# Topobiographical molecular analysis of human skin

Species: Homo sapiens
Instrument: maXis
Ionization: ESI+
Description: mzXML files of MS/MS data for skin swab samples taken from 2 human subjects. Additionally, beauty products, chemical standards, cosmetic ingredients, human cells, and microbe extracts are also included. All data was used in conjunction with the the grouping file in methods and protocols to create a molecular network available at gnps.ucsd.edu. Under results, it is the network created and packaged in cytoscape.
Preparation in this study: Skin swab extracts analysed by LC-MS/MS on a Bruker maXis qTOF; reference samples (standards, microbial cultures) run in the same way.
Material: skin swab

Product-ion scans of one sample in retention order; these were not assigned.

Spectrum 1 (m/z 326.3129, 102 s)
msms = [(109.0993, 11), (173.1556, 6), (187.1729, 6), (229.2157, 6), (267.2672, 25), (268.2683, 10), (285.2780, 100), (286.2816, 27), (287.2849, 7), (303.2890, 23)]

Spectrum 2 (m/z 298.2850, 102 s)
msms = [(139.1095, 11), (153.1596, 6), (160.1465, 8), (187.1706, 10), (221.2239, 8), (239.2370, 14), (257.2473, 100), (258.2502, 13), (275.2560, 27), (276.2617, 9)]

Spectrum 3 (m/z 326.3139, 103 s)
msms = [(96.0875, 5), (111.1145, 6), (116.0090, 5), (123.1150, 9), (267.2721, 17), (285.2779, 100), (286.2811, 23), (287.2855, 10), (303.2904, 12), (304.2908, 8)]

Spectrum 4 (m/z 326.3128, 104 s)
msms = [(95.0875, 9), (111.1159, 8), (153.1276, 9), (165.1600, 8), (267.2677, 23), (268.2722, 8), (285.2771, 100), (286.2776, 30), (303.2892, 21), (304.2897, 15)]

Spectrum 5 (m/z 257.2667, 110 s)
msms = [(103.0762, 73), (117.0886, 76), (121.0988, 45), (123.1169, 64), (131.1067, 64), (135.1154, 64), (145.1260, 45), (173.1511, 56), (187.1695, 100), (191.0678, 53)]

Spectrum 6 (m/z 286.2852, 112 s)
msms = [(103.0747, 100), (117.0923, 55), (118.0924, 33), (121.1033, 33), (131.1080, 33), (136.1304, 32), (139.1510, 38), (145.1237, 33), (187.1690, 44), (229.2117, 40)]

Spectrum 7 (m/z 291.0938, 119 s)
msms = [(123.0424, 54), (125.0436, 8), (138.0298, 9), (139.0381, 100), (147.0403, 14), (148.0475, 9), (151.0371, 11), (165.0544, 28), (233.0683, 35), (251.0783, 17)]

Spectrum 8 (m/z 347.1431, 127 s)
msms = [(125.0596, 15), (138.0345, 7), (153.0543, 15), (165.0800, 6), (185.0798, 100), (193.0481, 11), (305.0967, 6), (340.2748, 6), (345.0961, 6), (347.1452, 7)]

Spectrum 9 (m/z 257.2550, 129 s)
msms = [(95.0840, 49), (103.0763, 71), (117.0898, 100), (121.0994, 46), (131.1062, 50), (139.1145, 58), (145.1189, 51), (153.1241, 48), (159.1394, 55), (173.1521, 46)]

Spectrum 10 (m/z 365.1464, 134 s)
msms = [(107.0825, 69), (167.1066, 66), (168.0847, 66), (181.0617, 72), (192.0804, 66), (251.0942, 63), (258.9071, 100), (291.9977, 63), (315.1371, 72), (323.8711, 75)]

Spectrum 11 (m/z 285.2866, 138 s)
msms = [(89.0591, 50), (103.0741, 75), (109.1025, 55), (149.1349, 60), (173.1498, 45), (177.1647, 51), (185.1538, 59), (209.1903, 44), (266.2578, 46), (283.1508, 100)]

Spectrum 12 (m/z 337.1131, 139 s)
msms = [(137.0925, 90), (291.8675, 81), (300.8668, 100)]

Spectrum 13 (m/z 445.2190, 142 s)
msms = [(105.0739, 8), (153.0662, 8), (171.1245, 8), (190.0744, 8), (217.1189, 9), (218.1185, 8), (247.1320, 16), (265.1417, 100), (265.1798, 9), (266.1461, 20)]

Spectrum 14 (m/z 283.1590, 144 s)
msms = [(111.1161, 32), (117.0900, 48), (135.1167, 73), (167.1413, 40), (173.1553, 39), (247.2346, 65), (260.0828, 32), (265.1408, 40), (265.2547, 73), (281.1308, 100)]

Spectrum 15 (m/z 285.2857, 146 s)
msms = [(103.0733, 29), (111.0807, 30), (117.0908, 26), (129.0887, 33), (131.1047, 30), (229.2149, 28), (265.1430, 41), (268.2644, 28), (283.1136, 23), (283.1501, 100)]

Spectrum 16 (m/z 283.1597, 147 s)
msms = [(103.0721, 48), (107.0456, 36), (111.1194, 46), (187.1720, 37), (233.2123, 36), (247.2336, 48), (251.0857, 73), (252.0910, 36), (260.0892, 58), (265.1386, 100)]

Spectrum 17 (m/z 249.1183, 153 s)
msms = [(115.0515, 100), (129.0693, 62), (137.0948, 37), (155.0568, 35), (157.0630, 94), (175.0968, 63), (187.0753, 92), (203.0677, 62), (209.0177, 40), (220.1111, 43)]

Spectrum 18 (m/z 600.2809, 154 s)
msms = [(187.0721, 12), (189.0902, 15), (203.0734, 13), (249.1127, 100), (250.1160, 16), (251.1314, 13), (252.1130, 9), (267.1229, 59), (268.1215, 14), (365.1326, 10)]

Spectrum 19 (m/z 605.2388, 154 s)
msms = [(240.0935, 79), (289.1354, 79), (293.0997, 82), (362.0636, 93), (365.1341, 93), (453.1234, 86), (469.3997, 100), (529.8039, 100), (582.5367, 82), (602.9528, 100)]

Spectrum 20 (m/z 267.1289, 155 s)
msms = [(115.0548, 22), (127.0548, 10), (128.0571, 13), (129.0699, 12), (157.0629, 10), (207.1025, 22), (219.0990, 16), (249.1110, 100), (250.1155, 19), (265.1429, 29)]

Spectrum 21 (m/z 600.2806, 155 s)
msms = [(141.0689, 11), (157.0652, 13), (159.0790, 20), (170.0806, 12), (187.0751, 12), (219.1018, 15), (249.1110, 100), (250.1138, 21), (251.1265, 33), (267.1206, 57)]

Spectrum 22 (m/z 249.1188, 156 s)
msms = [(115.0535, 100), (143.0879, 38), (147.0437, 35), (157.0654, 54), (171.0504, 36), (187.0743, 57), (195.0950, 45), (215.1313, 38), (219.0994, 64), (221.1159, 58)]

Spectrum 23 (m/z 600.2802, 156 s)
msms = [(161.0964, 9), (170.0702, 8), (173.0544, 8), (181.0805, 9), (189.0916, 10), (190.0606, 8), (231.1038, 9), (249.1120, 100), (250.1162, 12), (267.1207, 34)]

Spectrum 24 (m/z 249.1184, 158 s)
msms = [(103.0740, 45), (128.0623, 100), (129.0700, 83), (159.0792, 68), (174.0681, 49), (189.0920, 85), (190.0606, 49), (205.0869, 51), (218.0553, 53), (225.1164, 45)]

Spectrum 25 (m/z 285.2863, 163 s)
msms = [(101.0595, 44), (111.0775, 67), (113.0601, 44), (123.1191, 61), (125.0948, 87), (135.1209, 56), (173.1522, 74), (247.2218, 46), (265.2500, 80), (283.1544, 100)]

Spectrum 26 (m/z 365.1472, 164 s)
msms = [(117.0886, 74), (152.0593, 74), (153.0538, 100), (183.0146, 82), (206.1189, 74), (237.1085, 82), (243.0989, 74), (297.2806, 74), (309.1266, 82), (325.1212, 82)]

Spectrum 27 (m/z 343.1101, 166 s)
msms = [(163.0738, 42), (164.0826, 15), (181.0497, 100), (182.0528, 16), (199.0575, 24), (243.0537, 9), (254.0675, 8), (254.9112, 10), (298.2548, 8), (325.0878, 11)]

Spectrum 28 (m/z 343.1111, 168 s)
msms = [(105.0329, 8), (163.0764, 16), (164.0782, 9), (181.0488, 100), (182.0504, 7), (199.0590, 9), (225.1055, 6), (325.0941, 10), (326.0893, 6), (341.2680, 8)]

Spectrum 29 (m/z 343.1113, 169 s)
msms = [(105.0332, 26), (109.0273, 8), (153.0532, 8), (163.0747, 33), (177.0580, 10), (181.0483, 100), (182.0518, 18), (183.0544, 8), (199.0602, 12), (325.0895, 13)]

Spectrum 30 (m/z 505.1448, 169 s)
msms = [(135.0424, 60), (182.0596, 66), (211.1299, 60), (226.0093, 60), (245.0800, 63), (262.1131, 66), (372.2118, 100), (419.0074, 80), (423.6760, 60), (449.2509, 66)]

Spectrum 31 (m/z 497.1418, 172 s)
msms = [(125.0591, 11), (140.0467, 10), (181.0495, 100), (182.0502, 11), (185.1142, 10), (283.0602, 7), (325.0904, 9), (337.1028, 23), (343.1021, 18), (479.5503, 7)]

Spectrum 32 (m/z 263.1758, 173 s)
msms = [(126.0460, 12), (145.0174, 8), (182.1061, 100), (217.0623, 11), (219.0885, 9), (227.1629, 22), (232.0380, 7), (235.0585, 10), (236.0656, 11), (237.0926, 8)]

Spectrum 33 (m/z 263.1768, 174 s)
msms = [(154.0742, 7), (157.0494, 7), (182.1056, 100), (193.0776, 8), (205.9895, 9), (217.0526, 11), (219.0880, 9), (227.1653, 11), (232.0370, 10), (235.0594, 10)]

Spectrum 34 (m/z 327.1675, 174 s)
msms = [(103.0564, 14), (107.0715, 35), (133.0655, 26), (137.0605, 35), (163.0748, 34), (163.1330, 100), (183.1060, 13), (285.2782, 53), (295.1313, 18), (303.2840, 16)]

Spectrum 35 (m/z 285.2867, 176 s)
msms = [(103.0756, 56), (108.0868, 35), (135.1163, 57), (139.1111, 54), (151.1144, 41), (167.1478, 35), (187.1680, 38), (201.1857, 100), (213.1742, 35), (247.2391, 48)]

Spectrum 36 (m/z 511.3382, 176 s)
msms = [(129.0231, 7), (140.0529, 7), (167.0764, 7), (181.0471, 10), (219.0981, 11), (267.1564, 100), (268.1596, 16), (269.1617, 11), (295.0838, 7), (343.1030, 9)]

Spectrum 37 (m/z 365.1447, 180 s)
msms = [(134.9730, 73), (181.0885, 100), (184.1108, 77), (191.0651, 73), (238.1535, 81), (276.1264, 77), (357.0871, 77), (363.1841, 73)]

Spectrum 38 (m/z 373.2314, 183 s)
msms = [(107.0901, 15), (109.0978, 15), (135.1163, 21), (137.0959, 15), (175.1471, 20), (179.0743, 14), (191.1393, 16), (193.1573, 43), (211.1675, 100), (212.1711, 29)]

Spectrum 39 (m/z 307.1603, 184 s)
msms = [(123.0442, 53), (143.0928, 53), (213.0902, 37), (214.8701, 37), (238.8906, 43), (247.0860, 25), (252.1162, 39), (288.9281, 45), (305.1349, 100)]

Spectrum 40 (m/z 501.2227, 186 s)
msms = [(163.0689, 60), (287.1060, 60), (299.1620, 63), (335.0869, 63), (337.0978, 100), (344.1217, 66), (399.1324, 63), (469.0378, 60), (498.1945, 100), (499.2108, 63)]

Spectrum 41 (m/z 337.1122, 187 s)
msms = [(112.1129, 38), (119.0892, 43), (138.0626, 38), (146.0882, 38), (162.0112, 34), (245.1505, 34), (281.2477, 36), (299.0605, 41), (312.1401, 43), (335.1834, 100)]

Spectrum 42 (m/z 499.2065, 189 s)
msms = [(135.0423, 60), (163.0782, 64), (193.0902, 56), (316.1641, 67), (323.1844, 53), (334.0975, 49), (341.1323, 100), (446.3391, 58), (472.1471, 51), (483.2886, 51)]

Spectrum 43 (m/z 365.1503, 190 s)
msms = [(95.0497, 63), (122.0362, 100), (125.0926, 54), (137.0579, 49), (145.0639, 68), (163.0771, 95), (235.0557, 68), (243.0981, 66), (270.7678, 63), (291.1831, 59)]

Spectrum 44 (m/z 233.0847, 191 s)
msms = [(125.0903, 76), (151.9760, 84), (171.0341, 68), (173.0937, 80), (183.1329, 100), (188.0814, 76), (191.0871, 84), (218.0025, 84)]

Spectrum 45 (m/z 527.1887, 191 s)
msms = [(125.0579, 8), (139.0392, 8), (140.0477, 8), (153.0549, 14), (181.0485, 100), (182.0514, 8), (185.0816, 25), (241.0680, 7), (325.0887, 16), (343.1017, 32)]

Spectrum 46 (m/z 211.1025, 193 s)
msms = [(105.0332, 39), (106.0364, 4), (149.0595, 100), (150.0626, 13)]

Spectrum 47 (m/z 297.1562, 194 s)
msms = [(197.0601, 19), (199.0753, 16), (211.0771, 23), (218.0721, 16), (223.0738, 28), (237.0904, 38), (251.1033, 32), (257.2460, 59), (275.2556, 19), (279.1379, 100)]

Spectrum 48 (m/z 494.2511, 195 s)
msms = [(151.0389, 100), (169.0476, 17), (185.0797, 34), (211.0760, 14), (275.0898, 19), (279.1378, 34), (297.1478, 86), (298.1526, 14), (313.0908, 31), (315.1574, 20)]

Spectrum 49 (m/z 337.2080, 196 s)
msms = [(147.1112, 73), (157.1117, 100), (233.0058, 73), (275.1594, 85), (291.1203, 54), (301.1806, 81), (335.1844, 62)]

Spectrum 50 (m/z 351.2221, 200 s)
msms = [(128.0631, 47), (167.1095, 55), (183.1062, 47), (195.0987, 65), (198.0534, 51), (233.1517, 47), (249.0353, 51), (333.2040, 100), (349.1604, 100), (349.1925, 96)]

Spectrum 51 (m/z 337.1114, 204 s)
msms = [(166.0138, 36), (196.0717, 26), (205.1184, 25), (219.9856, 25), (223.0868, 31), (239.0935, 27), (241.1021, 25), (287.1331, 28), (301.1772, 24), (335.1822, 100)]

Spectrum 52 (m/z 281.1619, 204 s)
msms = [(107.0499, 33), (133.0662, 17), (135.1210, 11), (147.0825, 10), (153.0711, 11), (203.1102, 17), (213.0882, 17), (223.0945, 100), (224.1007, 12), (227.1275, 15)]

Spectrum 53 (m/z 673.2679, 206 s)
msms = [(151.0405, 14), (153.0540, 16), (181.0477, 100), (182.0518, 15), (189.0929, 9), (199.0565, 12), (309.1058, 14), (343.1034, 37), (343.1452, 14), (500.1650, 9)]

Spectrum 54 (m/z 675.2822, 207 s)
msms = [(151.0387, 100), (152.0434, 15), (163.0695, 11), (181.0485, 60), (199.0623, 15), (295.0754, 12), (313.0903, 80), (327.1616, 25), (337.1101, 11), (343.1046, 35)]

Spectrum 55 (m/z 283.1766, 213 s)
msms = [(107.0488, 100), (108.0504, 7), (133.0647, 8), (134.0669, 8), (135.1163, 16), (147.0789, 15), (189.1274, 23), (211.0756, 17), (221.0927, 8), (281.1511, 17)]

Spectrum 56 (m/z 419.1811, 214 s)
msms = [(145.0645, 27), (155.0599, 23), (167.0693, 20), (173.0588, 25), (190.0609, 32), (205.0849, 100), (217.0822, 29), (235.0987, 27), (265.1055, 27), (383.1438, 17)]

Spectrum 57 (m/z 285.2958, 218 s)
msms = [(97.0664, 100), (98.9757, 54), (99.0450, 62), (221.0631, 64), (229.2187, 54), (238.0309, 59), (254.9747, 59), (265.2492, 59), (267.2623, 64), (283.1603, 90)]

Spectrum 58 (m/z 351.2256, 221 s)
msms = [(123.0463, 25), (179.1460, 29), (191.1035, 28), (215.1089, 28), (264.0897, 26), (279.1775, 27), (308.0508, 28), (341.1811, 29), (349.1949, 100), (349.2374, 45)]

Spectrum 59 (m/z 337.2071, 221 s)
msms = [(108.0186, 61), (109.0625, 64), (133.0971, 73), (161.0938, 64), (211.0200, 70), (249.0695, 70), (303.2057, 67), (305.1093, 85), (317.2114, 73), (335.1802, 100)]

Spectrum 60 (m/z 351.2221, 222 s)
msms = [(159.1191, 51), (161.1318, 49), (190.0058, 55), (246.0540, 41), (249.0821, 51), (260.1115, 45), (274.0787, 57), (336.1869, 41), (349.1595, 51), (349.1978, 100)]
